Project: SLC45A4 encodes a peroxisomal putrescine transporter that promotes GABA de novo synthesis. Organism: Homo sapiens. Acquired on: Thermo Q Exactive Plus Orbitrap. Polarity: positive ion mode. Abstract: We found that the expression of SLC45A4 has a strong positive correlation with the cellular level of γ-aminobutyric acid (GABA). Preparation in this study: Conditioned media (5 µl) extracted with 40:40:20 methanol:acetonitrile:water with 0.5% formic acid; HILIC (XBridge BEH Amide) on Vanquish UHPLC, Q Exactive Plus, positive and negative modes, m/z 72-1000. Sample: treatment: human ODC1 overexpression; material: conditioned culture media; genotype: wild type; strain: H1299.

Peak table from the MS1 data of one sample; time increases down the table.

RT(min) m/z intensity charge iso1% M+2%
16.76 252.189 4.6e4 - - -
16.77 429.275 5.8e4 - - -
16.77 120.102 4.8e4 - - -
16.77 213.149 4.6e4 - - -
16.77 395.240 4.5e4 - - -
16.77 171.102 8.6e4 - - -
16.78 115.095 6.1e4 - - -
16.79 183.113 4.8e4 - - -
16.79 288.254 4.6e4 - - -
16.80 266.160 4.8e4 - - -
16.80 267.121 7.1e4 - - -
16.81 214.144 9.2e4 - - -
16.81 99.081 4.9e4 - - -
16.82 210.134 2.8e5 - - -
16.82 404.250 8.9e4 - - -
16.82 186.953 8.1e4 - - -
16.82 211.096 7.9e4 - - -
16.82 110.061 7.5e4 - - -
16.82 237.134 6.7e4 - - -
16.82 252.189 4.5e4 - - -
16.82 181.134 5.7e4 - - -
16.82 606.370 5.3e4 - - -
16.83 341.252 6.8e4 - - -
16.83 216.160 5.8e4 - - -
16.83 194.139 4.7e4 - - -
16.83 473.302 4.6e4 - - -
16.84 219.134 2.2e5 - - -
16.84 152.100 2.0e5 - - -
16.84 230.175 8.4e4 - - -
16.84 360.223 1.6e5 - - -
16.85 197.128 5.0e4 - - -
16.86 172.133 9.5e4 - - -
16.86 237.164 4.8e4 - - -
16.86 211.097 7.4e4 - - -
16.86 142.939 4.7e4 - - -
16.87 198.186 4.7e4 - - -
16.87 415.780 6.8e4 - - -
16.87 135.102 5.9e4 - - -
16.87 239.164 4.9e4 - - -
16.87 139.087 4.7e4 - - -
16.87 241.148 4.6e4 - - -
16.88 162.113 5.0e4 - - -
16.89 222.149 4.9e4 - - -
16.89 272.259 4.6e4 - - -
16.90 103.051 7.1e4 - - -
16.90 147.113 5.0e4 - - -
16.90 252.189 4.8e4 - - -
16.91 199.999 4.9e4 - - -
16.91 114.067 6.9e4 - - -
16.92 89.072 1.5e5 - - -
16.92 141.091 4.6e4 - - -
16.93 448.276 4.6e4 - - -
16.94 186.996 5.5e4 - - -
16.94 99.081 4.8e4 - - -
16.94 261.131 5.2e4 - - -
16.94 230.917 4.8e4 - - -
16.95 146.981 2.3e5 - - -
16.95 265.177 5.8e4 - - -
16.95 302.197 5.2e4 - - -
16.95 203.934 4.9e4 - - -
16.95 433.284 4.8e4 - - -
16.95 327.202 4.7e4 - - -
16.95 131.082 4.6e4 - - -
16.96 437.291 1.3e5 - - -
16.96 416.286 1.1e5 - - -
16.96 219.123 1.0e5 - - -
16.96 241.105 5.2e4 - - -
16.97 164.930 1.6e5 - - -
16.97 257.179 1.1e5 - - -
16.97 256.264 4.7e4 - - -
16.97 247.004 6.9e4 - - -
16.97 139.087 5.0e4 - - -
16.98 407.263 4.8e4 - - -
16.98 226.165 4.7e4 - - -
16.99 211.096 7.9e4 - - -
16.99 193.107 1.1e5 - - -
16.99 111.067 4.9e4 - - -
16.99 176.092 4.7e4 - - -
17.00 147.169 5.9e4 - - -
17.00 134.118 5.0e4 - - -
17.00 75.101 4.9e4 - - -
17.00 105.043 4.8e4 - - -
17.01 211.095 7.5e4 - - -
17.01 152.203 1.6e5 - - -
17.02 187.144 4.8e4 - - -
17.03 178.023 1.6e5 - - -
17.03 125.033 7.7e4 - - -
17.03 256.264 4.7e4 - - -
17.03 139.087 4.7e4 - - -
17.04 432.281 2.4e5 - - -
17.04 133.086 1.9e5 - - -
17.04 476.307 1.4e5 - - -
17.04 225.110 5.0e4 - - -
17.04 246.170 4.8e4 - - -
17.04 448.276 4.7e4 - - -
17.04 196.133 4.7e4 - - -
17.05 473.302 5.7e4 - - -
17.06 345.232 1.2e5 - - -
17.07 151.197 5.9e4 - - -
17.09 228.144 1.3e5 - - -
